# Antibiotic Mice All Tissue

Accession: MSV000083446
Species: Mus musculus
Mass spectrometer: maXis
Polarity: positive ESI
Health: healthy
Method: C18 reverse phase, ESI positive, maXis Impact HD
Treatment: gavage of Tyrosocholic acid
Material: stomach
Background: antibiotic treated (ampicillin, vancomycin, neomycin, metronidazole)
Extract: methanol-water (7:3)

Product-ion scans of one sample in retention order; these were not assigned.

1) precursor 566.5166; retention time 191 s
(86.0985,30)
(110.0712,18)
(129.1030,11)
(136.0807,30)
(183.1153,34)
(199.1119,26)
(200.1211,11)
(200.1449,25)
(211.1151,30)
(212.1119,17)
(215.1375,12)
(227.0742,33)
(227.1068,100)
(228.1075,17)
(228.1420,31)
(230.1385,11)
(235.1261,16)
(244.1016,11)
(265.1236,14)
(270.1219,27)
(367.1757,19)
(390.1815,28)

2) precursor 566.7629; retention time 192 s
(86.0958,26)
(102.0533,14)
(110.0715,12)
(136.0752,51)
(155.0831,12)
(183.1142,43)
(194.0837,10)
(199.1096,62)
(200.1406,15)
(211.1055,19)
(212.1018,13)
(227.1013,100)
(228.1351,42)
(229.1089,13)
(235.1187,36)
(270.1220,24)
(330.1590,10)
(341.1503,12)
(367.1788,41)
(372.1775,10)
(390.1751,30)
(409.2059,10)

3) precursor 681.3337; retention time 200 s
(129.1019,3)
(136.0744,19)
(183.1500,15)
(211.1446,27)
(213.1258,5)
(226.1536,15)
(229.1536,4)
(247.1302,12)
(251.0992,19)
(279.0974,48)
(280.1020,4)
(326.1676,5)
(344.1822,100)
(345.1865,14)
(346.1855,4)
(419.2286,4)
(454.2336,4)
(456.2762,4)
(472.2386,8)
(542.2910,19)
(542.7867,10)
(681.3388,16)

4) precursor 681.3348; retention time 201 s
(101.0752,5)
(136.0741,24)
(183.1488,16)
(211.1446,27)
(226.1522,13)
(233.0878,10)
(244.0963,4)
(247.1299,4)
(251.1052,29)
(279.0950,38)
(280.0966,8)
(326.1707,5)
(344.1805,100)
(345.1818,20)
(504.2354,8)
(542.2889,11)
(542.7881,10)
(543.3019,6)
(558.2813,4)
(558.7749,6)
(617.3313,5)
(681.3370,12)

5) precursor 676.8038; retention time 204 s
(86.0979,22)
(101.0715,19)
(129.1001,100)
(147.0788,30)
(183.1136,36)
(183.1489,41)
(184.1083,22)
(200.1421,35)
(211.1462,19)
(226.1188,32)
(227.1021,43)
(228.1339,56)
(240.1368,36)
(244.1319,32)
(257.1278,26)
(258.1168,26)
(390.1653,32)
(403.2246,30)
(532.2761,33)
(585.2534,57)
(658.3046,19)
(661.3321,22)

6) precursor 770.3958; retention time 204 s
(84.0791,21)
(129.1005,100)
(130.0511,14)
(130.1088,10)
(147.0765,26)
(183.1488,17)
(211.1463,18)
(213.0896,15)
(215.1385,12)
(226.1175,41)
(240.1352,18)
(244.1280,21)
(258.0957,10)
(275.1676,18)
(313.1910,12)
(344.1302,18)
(355.1689,14)
(372.1879,12)
(373.1721,10)
(442.2041,11)
(543.2747,12)
(661.3115,14)

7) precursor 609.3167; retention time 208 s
(84.0794,10)
(116.0731,7)
(120.0792,8)
(129.1016,25)
(130.0300,7)
(130.0505,11)
(136.0746,12)
(155.0796,7)
(159.1132,100)
(160.1149,7)
(169.0908,11)
(186.1189,14)
(187.1070,61)
(188.1078,16)
(213.0816,7)
(214.1189,16)
(215.1396,11)
(217.0788,10)
(244.1303,7)
(301.1533,18)
(302.1478,10)
(327.1711,8)

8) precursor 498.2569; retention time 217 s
(84.0775,9)
(110.0699,9)
(120.0790,29)
(129.1013,23)
(136.0751,100)
(137.0780,9)
(146.1238,7)
(159.1121,48)
(166.0859,10)
(170.0975,8)
(186.1249,28)
(187.1090,16)
(197.0911,7)
(211.1406,9)
(214.1170,26)
(223.1115,16)
(233.0899,7)
(240.1314,7)
(251.0905,8)
(270.1105,7)
(332.1624,7)
(435.1900,7)

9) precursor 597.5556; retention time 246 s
(104.0518,8)
(110.0711,10)
(120.0797,24)
(129.1014,26)
(130.0667,5)
(171.1140,5)
(176.1035,7)
(201.1237,7)
(221.1262,100)
(222.1298,8)
(226.1204,14)
(226.1524,19)
(228.1377,5)
(249.1171,17)
(277.1209,7)
(304.1701,5)
(314.1329,6)
(331.1636,16)
(357.2145,5)
(438.2700,7)
(503.2617,5)
(574.2733,7)

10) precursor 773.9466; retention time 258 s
(126.0216,6)
(337.2523,4)
(355.2625,3)
(462.2664,25)
(463.2691,7)
(480.2764,100)
(481.2795,31)
(482.2803,8)
(498.2869,21)
(499.2894,7)
(516.2992,7)

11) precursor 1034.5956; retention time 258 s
(462.2669,20)
(463.2700,7)
(480.2771,100)
(481.2805,34)
(482.2773,9)
(498.2874,24)
(499.2914,9)
(516.2977,8)
(1031.5909,9)
(1032.5918,5)

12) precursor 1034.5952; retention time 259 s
(126.0220,4)
(462.2670,22)
(463.2697,8)
(480.2777,100)
(481.2811,31)
(482.2782,10)
(498.2871,28)
(499.2902,8)
(516.3002,7)
(1031.5906,7)
(1032.5947,5)

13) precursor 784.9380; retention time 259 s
(126.0227,4)
(462.2660,14)
(463.2693,7)
(480.2769,100)
(481.2773,30)
(482.2801,12)
(498.2872,17)
(499.2912,9)
(502.2762,4)
(516.3040,13)
(520.2728,6)
(533.3342,5)
(538.2826,58)
(539.2859,19)
(540.2857,10)

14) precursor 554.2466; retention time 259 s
(121.0426,5)
(121.0870,6)
(126.0218,9)
(137.0822,5)
(159.1142,6)
(162.0569,7)
(199.1069,8)
(205.1325,6)
(227.1468,5)
(337.2651,11)
(355.2535,5)
(462.2599,5)
(480.2575,6)
(480.2826,7)
(517.2010,8)
(518.1273,6)
(518.2319,18)
(519.2255,6)
(520.2274,5)
(536.2362,61)
(537.2376,13)
(554.2451,100)

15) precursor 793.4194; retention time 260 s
(120.0825,5)
(126.0208,14)
(138.0497,4)
(202.1609,5)
(226.1230,5)
(227.1412,5)
(247.1043,6)
(337.2696,7)
(462.2662,31)
(463.2743,5)
(480.1965,5)
(480.2802,100)
(481.2806,44)
(482.2833,12)
(496.2641,5)
(498.2931,20)
(499.2902,4)
(516.2855,9)
(521.2716,6)
(538.2827,32)
(539.2888,10)
(540.2930,5)

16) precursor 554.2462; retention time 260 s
(110.0705,9)
(120.0816,8)
(126.0223,14)
(129.0995,5)
(130.0571,5)
(148.0004,8)
(161.1353,7)
(185.1345,9)
(225.1640,5)
(241.0856,6)
(257.1331,6)
(314.1440,11)
(354.1971,5)
(355.2359,5)
(462.2820,7)
(500.2157,8)
(518.2339,24)
(519.2258,6)
(536.2375,37)
(537.1851,5)
(537.2452,19)
(554.2508,100)

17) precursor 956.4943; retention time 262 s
(110.0708,4)
(129.0984,7)
(151.0920,4)
(177.0522,24)
(195.0751,5)
(208.0548,7)
(209.0934,4)
(234.1105,3)
(265.1506,21)
(266.1476,6)
(294.1859,5)
(354.1801,6)
(388.0882,5)
(441.1292,3)
(441.2032,100)
(442.2047,14)
(443.2168,8)
(459.2151,3)
(480.2798,4)
(511.2236,3)
(595.2734,4)
(952.7203,6)

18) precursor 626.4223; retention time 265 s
(84.0785,5)
(120.0818,8)
(136.0709,5)
(158.0857,5)
(187.1068,10)
(198.1316,7)
(201.1159,8)
(212.0990,6)
(226.1551,6)
(238.1244,5)
(248.9124,5)
(289.9419,5)
(317.2244,7)
(328.1897,5)
(476.9995,5)
(513.3406,5)
(540.0026,5)
(541.0184,16)
(559.0134,8)
(622.0395,7)
(623.0303,100)
(624.0386,33)

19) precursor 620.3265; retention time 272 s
(125.9934,4)
(168.0007,6)
(289.9441,12)
(329.9587,4)
(331.9579,8)
(351.9603,6)
(353.9482,5)
(373.9637,6)
(391.9778,4)
(393.9734,16)
(395.9632,5)
(413.9767,14)
(415.9727,14)
(455.9850,18)
(456.9970,5)
(457.9842,7)
(475.9926,22)
(477.9916,40)
(479.0042,4)
(540.0062,100)
(541.0092,10)
(558.0195,30)

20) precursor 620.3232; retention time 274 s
(287.9479,6)
(289.9403,7)
(290.9242,7)
(331.9525,11)
(351.9596,15)
(353.9559,7)
(371.9652,6)
(373.9641,7)
(393.9725,16)
(395.9682,5)
(411.9884,5)
(413.9774,16)
(415.9734,20)
(455.9891,16)
(457.9850,6)
(475.9954,23)
(477.9919,46)
(478.9920,6)
(540.0065,100)
(541.0115,11)
(558.0192,34)
(559.0275,7)

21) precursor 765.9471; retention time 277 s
(319.2409,3)
(337.2550,10)
(338.2537,3)
(462.2682,100)
(463.2704,27)
(464.2776,24)
(465.2658,6)
(480.1776,4)
(480.2758,74)
(481.2803,28)
(482.2839,14)
(498.2874,54)
(499.2966,14)
(500.2849,9)
(516.2973,37)
(517.2990,17)
(518.3054,9)

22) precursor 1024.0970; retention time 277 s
(187.0508,8)
(313.1736,6)
(319.2307,7)
(462.2641,33)
(463.2776,16)
(464.2833,8)
(480.2764,57)
(481.2065,7)
(481.2765,9)
(496.2722,6)
(498.2832,100)
(499.2919,26)
(500.2969,12)
(516.2410,9)
(516.2964,99)
(517.3017,31)
(518.3023,15)
(1013.5878,6)
(1015.5945,56)
(1016.6095,31)
(1017.6036,17)
(1018.5984,13)

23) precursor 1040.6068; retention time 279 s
(354.1801,6)
(462.2693,38)
(463.2725,20)
(480.2743,15)
(481.2652,6)
(481.2957,6)
(498.2867,35)
(499.2941,9)
(500.2820,7)
(516.2168,8)
(516.3032,34)
(517.3027,26)
(520.2814,8)
(533.3214,22)
(538.2911,33)
(539.2886,10)
(1031.5825,100)
(1032.4474,7)
(1032.5831,54)
(1033.6044,32)
(1034.5599,9)
(1034.6101,8)

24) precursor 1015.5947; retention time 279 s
(226.1174,7)
(227.1379,5)
(245.1297,6)
(319.2317,6)
(337.2544,7)
(338.6732,6)
(355.1785,11)
(462.2654,100)
(463.2639,34)
(464.2602,6)
(480.2203,11)
(480.2751,54)
(481.2915,6)
(482.2709,11)
(483.2592,6)
(497.1535,6)
(498.2928,38)
(499.2893,17)
(500.2173,5)
(501.3057,7)
(516.3020,31)
(518.2996,7)

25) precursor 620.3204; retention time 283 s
(269.9340,3)
(289.9448,5)
(291.9385,7)
(329.9507,3)
(331.9556,7)
(351.9602,5)
(353.9484,4)
(354.9438,3)
(371.9601,3)
(373.9633,5)
(393.9666,21)
(411.9746,5)
(413.9732,10)
(415.9703,13)
(455.9857,14)
(457.9791,7)
(475.9893,18)
(477.9875,35)
(478.9838,4)
(540.0032,100)
(541.0050,9)
(558.0204,30)

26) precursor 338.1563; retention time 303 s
(89.0418,11)
(100.0260,6)
(115.0449,9)
(117.0350,33)
(118.0356,10)
(127.0745,5)
(129.0790,5)
(134.0398,12)
(135.0429,7)
(143.0692,5)
(144.0817,29)
(145.0283,100)
(146.0275,18)
(149.0556,21)
(150.0462,6)
(155.0408,5)
(177.0559,56)
(180.0983,5)
(193.1532,6)

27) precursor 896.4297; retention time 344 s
(120.0792,7)
(136.0591,6)
(152.0692,21)
(185.1702,9)
(220.0314,8)
(294.0800,6)
(297.1471,7)
(410.2656,13)
(411.2760,9)
(488.1911,7)
(488.2751,100)
(489.2824,47)
(490.2814,16)
(518.2857,22)
(519.2913,15)
(530.2004,7)
(536.3010,18)
(554.3026,11)
(572.3351,6)
(698.3599,10)
(860.4521,10)
(896.4250,11)

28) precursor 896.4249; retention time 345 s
(122.0602,10)
(127.0514,4)
(129.1018,5)
(134.0653,3)
(136.0770,4)
(152.0694,30)
(170.0829,13)
(184.1104,3)
(188.0889,9)
(276.0631,7)
(294.0768,3)
(410.2686,19)
(488.2746,100)
(489.2807,28)
(490.2805,4)
(491.2867,4)
(518.2861,14)
(536.2927,16)
(537.2971,7)
(555.3156,3)
(698.3636,4)
(716.3599,4)

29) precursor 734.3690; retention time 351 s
(122.0601,28)
(134.0610,7)
(140.0726,13)
(152.0677,25)
(170.0796,7)
(188.0890,18)
(206.1031,9)
(220.0354,34)
(238.2488,8)
(276.0594,31)
(277.0624,5)
(294.0802,6)
(368.1595,5)
(410.2616,8)
(470.2609,5)
(488.2767,100)
(489.2731,32)
(490.2899,9)
(518.2795,12)
(519.2858,7)
(536.3008,5)
(698.3513,6)

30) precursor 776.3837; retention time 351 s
(122.0632,17)
(124.0718,7)
(137.0723,8)
(152.0712,51)
(188.0883,25)
(189.0893,7)
(215.0819,8)
(220.0346,12)
(242.0862,9)
(242.1825,8)
(311.2563,72)
(312.2658,11)
(313.2709,9)
(350.1494,14)
(452.2744,8)
(512.2750,26)
(530.2888,100)
(531.2955,20)
(578.3049,21)
(578.3475,11)
(758.3844,8)
(776.3867,16)

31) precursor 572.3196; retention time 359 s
(106.0628,12)
(107.0501,5)
(122.0629,26)
(123.0645,7)
(134.0600,8)
(140.0693,7)
(152.0595,16)
(152.0748,23)
(170.0641,11)
(170.0839,9)
(188.0927,100)
(189.0963,9)
(206.0918,10)
(220.0373,29)
(221.0463,8)
(238.2557,12)
(256.2630,6)
(276.0677,37)
(488.2788,33)
(489.2924,10)
(518.2923,6)
(519.3110,5)

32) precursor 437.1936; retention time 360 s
(116.0562,4)
(119.0835,5)
(123.0565,3)
(124.0095,3)
(124.0676,3)
(136.0871,3)
(143.0827,3)
(159.1003,3)
(243.0954,3)
(303.1013,7)
(303.1311,16)
(323.1499,3)
(422.7251,4)
(435.2817,3)
(437.1970,100)

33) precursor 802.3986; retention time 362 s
(122.0594,14)
(140.0678,15)
(152.0680,44)
(153.0754,8)
(188.0880,12)
(206.1008,8)
(220.0353,11)
(294.0710,12)
(337.2740,75)
(338.2769,26)
(350.1458,10)
(368.1513,6)
(437.1901,14)
(478.2895,7)
(538.2910,18)
(539.2998,6)
(556.3028,100)
(557.3074,35)
(558.3046,6)
(586.3173,18)
(587.3160,8)
(604.3251,24)

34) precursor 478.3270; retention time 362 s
(104.1051,51)
(124.9993,14)
(166.0636,4)
(184.0721,100)
(478.3335,9)

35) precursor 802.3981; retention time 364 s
(104.1037,22)
(152.0695,7)
(220.0355,5)
(294.0637,3)
(337.2641,26)
(338.2592,3)
(338.3026,3)
(431.2136,31)
(432.2190,5)
(490.2808,100)
(491.2864,22)
(492.2864,3)
(538.2664,6)
(538.2896,6)
(556.2949,32)
(557.2992,16)
(558.2975,3)
(586.3087,6)
(604.3156,4)

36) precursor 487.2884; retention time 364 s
(86.0974,4)
(104.1005,42)
(146.9725,8)
(285.1924,3)
(285.2279,13)
(431.1959,100)
(432.2043,5)
(450.2662,9)

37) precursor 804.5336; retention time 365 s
(104.1059,27)
(337.2526,3)
(431.1619,4)
(431.2167,41)
(432.2124,7)
(490.2905,100)
(491.2889,27)
(492.2943,4)
(556.3015,4)

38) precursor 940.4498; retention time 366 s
(152.0703,19)
(220.0315,4)
(313.2719,26)
(314.2765,6)
(436.2771,4)
(454.2889,16)
(455.2956,4)
(514.2934,8)
(532.3002,100)
(533.3047,23)
(534.3040,6)
(562.3122,20)
(563.3103,5)
(580.3197,19)
(581.3268,7)
(598.3346,7)
(616.3444,5)
(742.3782,8)
(760.3803,6)
(778.3931,4)
(904.4224,3)
(940.4503,8)

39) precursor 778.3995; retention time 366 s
(152.0716,11)
(188.0909,5)
(220.0344,35)
(250.0462,4)
(268.0590,8)
(286.0692,7)
(313.2734,100)
(314.2768,24)
(350.1429,4)
(430.1046,5)
(448.1161,3)
(466.1302,5)
(532.3043,19)
(533.3078,6)
(580.3209,8)

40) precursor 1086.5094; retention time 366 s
(152.0717,9)
(216.0660,4)
(294.0727,13)
(324.0855,7)
(438.3000,33)
(439.3041,10)
(516.3090,100)
(517.3028,19)
(546.3168,29)
(547.3231,10)
(564.3284,24)
(566.3660,4)
(582.3436,10)
(600.3465,9)
(601.3595,4)
(726.3754,11)
(727.3793,6)
(744.3989,6)
(745.3853,5)
(762.4069,12)
(763.4081,4)
(1086.4961,30)

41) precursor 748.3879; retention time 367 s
(122.0618,9)
(123.0641,5)
(132.0869,4)
(134.0584,12)
(136.0739,4)
(140.0681,6)
(145.0467,5)
(152.0681,17)
(170.0795,5)
(184.0720,5)
(188.0864,7)
(220.0341,17)
(250.0444,5)
(276.0247,5)
(276.0627,19)
(294.0670,7)
(424.2850,11)
(437.1877,5)
(502.2953,100)
(503.2114,5)
(503.2958,23)
(533.3105,4)

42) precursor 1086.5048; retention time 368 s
(152.0700,22)
(294.0731,15)
(324.0857,8)
(378.1154,5)
(438.2986,27)
(439.3001,9)
(516.3092,100)
(517.3130,37)
(518.3148,7)
(546.3211,32)
(547.3256,15)
(564.3278,22)
(565.3278,9)
(582.3492,7)
(600.3568,10)
(601.3459,5)
(726.3890,11)
(744.3989,8)
(762.4066,9)
(763.4169,6)
(924.4874,5)
(1086.5184,14)

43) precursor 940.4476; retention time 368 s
(134.0633,6)
(152.0700,7)
(188.0946,4)
(313.2739,30)
(436.2968,4)
(454.2832,8)
(481.2578,4)
(514.2938,9)
(515.2845,5)
(532.3027,100)
(533.2429,4)
(533.3053,17)
(534.3059,8)
(562.3206,15)
(580.3198,9)
(581.3323,4)
(598.3469,7)
(760.3908,5)
(778.4055,6)
(922.4612,6)
(923.4401,4)
(940.4465,5)

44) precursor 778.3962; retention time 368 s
(95.0853,5)
(97.0991,4)
(140.0718,4)
(152.0710,6)
(170.0800,5)
(184.0722,8)
(220.0387,43)
(250.0429,10)
(251.1010,4)
(268.0560,9)
(311.2273,4)
(311.2590,22)
(312.2638,4)
(313.2740,100)
(314.2431,5)
(314.2740,27)
(350.1444,4)
(514.3036,6)
(530.2811,12)
(531.2875,4)
(532.2964,11)
(533.3103,6)

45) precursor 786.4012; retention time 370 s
(106.0645,4)
(122.0591,14)
(140.0707,7)
(152.0696,31)
(170.0847,6)
(184.0721,4)
(188.0904,10)
(206.1044,6)
(220.0356,12)
(276.0599,12)
(294.0699,4)
(350.1427,5)
(462.2984,7)
(522.2912,3)
(540.3061,100)
(541.3080,24)
(542.3191,6)
(570.3181,20)
(571.3253,3)
(588.3302,9)
(589.3339,3)
(750.3832,6)

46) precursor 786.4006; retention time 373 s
(104.0866,4)
(104.1076,29)
(122.0605,6)
(152.0726,20)
(179.0513,4)
(219.1189,4)
(231.1008,4)
(276.0630,5)
(417.2380,61)
(418.2206,7)
(454.3411,7)
(460.1933,6)
(469.1644,4)
(476.3104,100)
(477.2371,5)
(477.2692,7)
(477.3211,9)
(512.2139,4)
(516.3010,4)
(540.3112,19)
(541.2958,9)
(552.2844,4)

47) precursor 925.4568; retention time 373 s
(122.0598,3)
(152.0705,21)
(294.0731,6)
(438.2968,16)
(439.3008,4)
(516.3079,100)
(517.3109,30)
(518.3134,6)
(546.3186,23)
(547.3215,6)
(564.3286,21)
(565.3331,7)
(582.3414,4)
(600.3486,3)
(726.3834,5)

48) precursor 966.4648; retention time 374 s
(104.1057,17)
(152.0694,30)
(188.0901,7)
(339.2879,30)
(340.2951,8)
(452.3153,9)
(476.3058,20)
(480.3048,18)
(494.3297,10)
(516.3041,33)
(517.3111,8)
(540.3056,12)
(558.3189,100)
(559.3204,37)
(560.3293,8)
(588.3268,28)
(606.3334,32)
(624.3481,18)
(642.3636,6)
(768.3835,7)
(930.4406,6)
(966.4698,16)

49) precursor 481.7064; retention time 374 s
(86.0534,12)
(86.0989,6)
(97.0295,8)
(104.1046,26)
(110.0569,7)
(158.0817,9)
(165.0079,6)
(170.0920,7)
(178.0696,7)
(184.0729,100)
(185.0760,11)
(188.0885,14)
(225.0391,6)
(297.2404,8)
(299.2637,7)
(305.9978,9)
(306.2791,30)
(307.2768,46)
(308.2740,9)
(439.2638,8)
(452.3135,18)
(457.2385,10)

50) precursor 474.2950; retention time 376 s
(86.0946,10)
(104.0361,5)
(104.1050,66)
(105.1060,9)
(119.0708,5)
(119.0866,7)
(130.0319,5)
(135.1156,7)
(146.9823,10)
(159.0781,5)
(181.0269,6)
(189.1600,5)
(302.2927,5)
(306.2800,44)
(335.2642,8)
(337.2651,17)
(371.1974,10)
(415.2234,100)
(416.2244,31)
(417.2354,9)
(418.2269,5)
(474.2904,9)

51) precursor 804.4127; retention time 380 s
(140.0720,5)
(152.0704,37)
(188.0938,11)
(206.1014,5)
(220.0375,15)
(339.2911,76)
(340.2914,15)
(350.1478,9)
(368.1612,5)
(437.1972,6)
(480.3066,8)
(516.3058,5)
(540.3086,20)
(541.3100,7)
(558.3218,100)
(559.3237,34)
(560.3256,6)
(588.3316,15)
(589.3298,7)
(606.3438,21)
(607.3558,6)
(768.3952,9)

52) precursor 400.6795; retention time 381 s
(97.0290,16)
(136.9289,24)
(152.0682,25)
(172.9520,18)
(188.0908,100)
(192.9591,29)
(210.9679,57)
(228.9780,75)
(239.9876,27)
(246.9908,30)
(252.9841,34)
(258.0020,18)
(270.9886,48)
(278.0118,20)
(289.0021,38)
(306.0027,21)
(308.0181,52)
(312.9945,42)
(326.0350,21)
(350.1478,26)
(355.0095,36)
(359.0045,21)

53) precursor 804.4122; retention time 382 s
(140.0699,11)
(152.0703,26)
(170.0805,7)
(188.0928,6)
(220.0343,13)
(294.0754,6)
(339.2888,83)
(340.2907,17)
(350.1443,6)
(480.3060,7)
(540.3082,14)
(541.3119,5)
(558.3180,100)
(559.3222,33)
(560.3259,6)
(570.3211,3)
(588.3301,14)
(589.3283,4)
(606.3418,12)
(607.3431,5)
(804.4171,7)

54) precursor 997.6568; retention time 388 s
(104.1064,16)
(184.0743,10)
(198.0537,3)
(252.2710,4)
(270.2792,4)
(406.2641,3)
(424.2808,46)
(425.2864,14)
(478.3283,38)
(479.3262,9)
(480.3451,20)
(502.3290,3)
(520.3386,100)
(521.3391,23)
(522.3465,4)
(542.3188,18)
(543.3262,9)
(544.3400,34)
(545.3366,8)
(997.6635,7)

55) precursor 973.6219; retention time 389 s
(104.1057,5)
(184.0734,10)
(520.3400,100)
(521.3432,29)
(522.3461,5)

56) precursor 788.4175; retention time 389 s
(122.0594,8)
(134.0600,5)
(140.0711,9)
(152.0699,26)
(170.0821,5)
(188.0930,7)
(206.1016,4)
(220.0359,16)
(250.0443,4)
(276.0626,15)
(277.0688,3)
(313.2738,6)
(350.1434,6)
(464.3168,9)
(542.3229,100)
(543.3267,34)
(544.3262,5)
(554.3126,3)
(572.3337,18)
(573.3317,3)
(590.3463,8)
(591.3586,3)

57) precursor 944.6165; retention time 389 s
(104.1053,11)
(179.1445,4)
(183.0874,4)
(184.0729,12)
(227.1059,4)
(228.1292,4)
(313.2692,23)
(314.2748,10)
(317.0609,5)
(335.0357,4)
(496.3306,5)
(502.3287,4)
(520.3425,100)
(521.3412,43)
(522.3181,5)
(522.3640,9)
(523.3420,4)
(542.3174,5)
(555.2978,6)
(557.2171,4)

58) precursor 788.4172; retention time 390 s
(106.0666,4)
(122.0595,18)
(134.0608,4)
(140.0701,11)
(152.0684,17)
(170.0792,6)
(184.0730,4)
(188.0901,9)
(220.0367,15)
(250.0461,3)
(276.0619,19)
(294.0736,5)
(313.2706,3)
(350.1451,5)
(464.3094,7)
(542.3235,100)
(543.3271,28)
(544.3340,6)
(554.3251,4)
(572.3359,14)
(590.3438,6)

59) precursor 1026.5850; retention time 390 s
(313.2724,100)
(314.2751,28)
(452.2764,9)
(454.2943,32)
(455.2998,6)
(520.3441,28)
(521.3497,7)

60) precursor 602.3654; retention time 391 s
(94.0673,4)
(122.0610,29)
(134.0580,6)
(135.1138,5)
(140.0701,18)
(152.0695,35)
(155.0120,5)
(170.0820,15)
(184.0820,4)
(188.0912,100)
(189.0915,6)
(206.1018,11)
(220.0365,36)
(221.0391,5)
(276.0623,7)
(339.2925,17)
(500.3112,6)
(501.3191,5)
(516.3107,12)
(518.3210,23)
(519.3126,6)
(520.3239,5)
